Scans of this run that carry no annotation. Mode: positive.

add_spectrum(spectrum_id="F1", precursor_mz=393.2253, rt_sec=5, moz=[121.0341, 149.0224, 167.0432, 195.0378, 195.0505, 199.0866, 228.8990, 232.9790, 332.9271, 332.9528], abundance=[4, 100, 6, 8, 4, 24, 9, 5, 3, 8])

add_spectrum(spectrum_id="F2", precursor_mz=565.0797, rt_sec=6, moz=[116.9679, 195.0358, 268.9470, 310.9990, 329.0078, 353.0411, 371.0547, 371.0851, 565.0809], abundance=[4, 35, 6, 9, 20, 7, 100, 4, 9])

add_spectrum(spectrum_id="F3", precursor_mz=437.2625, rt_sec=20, moz=[149.0276, 195.0376, 201.1144, 256.9648, 377.1441, 402.1693, 419.1130, 419.1569, 420.1857, 437.2601], abundance=[17, 49, 16, 14, 27, 17, 23, 17, 17, 100])

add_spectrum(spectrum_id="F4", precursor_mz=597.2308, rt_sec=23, moz=[104.9933, 186.9945, 268.9977, 351.0019, 433.0031, 515.0074], abundance=[6, 38, 100, 8, 65, 49])

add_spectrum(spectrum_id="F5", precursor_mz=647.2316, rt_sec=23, moz=[302.9445, 303.0401, 318.9191, 319.0156, 466.9510, 483.0248, 548.9598, 564.9297, 629.2271, 647.2357], abundance=[47, 52, 29, 93, 35, 45, 36, 34, 31, 100])

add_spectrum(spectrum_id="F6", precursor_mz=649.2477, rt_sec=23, moz=[299.1400, 301.1182, 315.1353, 319.0199, 321.0107, 469.1356, 485.0086, 550.9662, 551.1040, 649.2509], abundance=[19, 9, 7, 8, 11, 8, 8, 13, 12, 100])

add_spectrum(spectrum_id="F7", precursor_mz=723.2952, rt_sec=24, moz=[299.0414, 299.0517, 316.9277, 319.0196, 445.0406, 624.9611, 625.0231, 625.1445, 663.1511, 723.2947], abundance=[47, 47, 54, 54, 63, 47, 60, 85, 100, 84])

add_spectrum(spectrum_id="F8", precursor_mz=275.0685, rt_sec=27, moz=[78.9551, 94.9310, 136.9385, 176.8788, 176.9321, 256.9608, 275.0688], abundance=[1, 40, 12, 6, 3, 5, 100])

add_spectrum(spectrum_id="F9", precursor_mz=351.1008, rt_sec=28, moz=[176.8756, 186.9940, 197.0897, 252.9173, 253.1011, 269.0337, 269.0741, 283.0448, 291.1306, 351.0984], abundance=[5, 4, 3, 16, 3, 9, 14, 6, 4, 100])

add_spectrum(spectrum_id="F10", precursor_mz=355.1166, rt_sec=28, moz=[132.0646, 160.0609, 201.0868, 247.0941, 265.0153, 272.9452, 294.9909, 309.0065, 338.0905, 355.1186], abundance=[8, 11, 14, 10, 12, 7, 23, 23, 40, 100])

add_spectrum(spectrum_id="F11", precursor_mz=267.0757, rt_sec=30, moz=[184.0409, 249.1801, 267.0750], abundance=[3, 2, 100])

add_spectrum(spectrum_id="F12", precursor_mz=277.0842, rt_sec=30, moz=[93.0702, 115.0426, 157.0492, 203.0949, 217.0245, 217.1191, 277.0839], abundance=[5, 5, 10, 7, 7, 2, 100])

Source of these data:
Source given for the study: Homo sapiens/Rattus norvegicus
Study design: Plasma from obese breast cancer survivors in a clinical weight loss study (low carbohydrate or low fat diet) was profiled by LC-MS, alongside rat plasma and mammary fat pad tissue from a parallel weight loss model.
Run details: method: QTOF positive mode
Dataset: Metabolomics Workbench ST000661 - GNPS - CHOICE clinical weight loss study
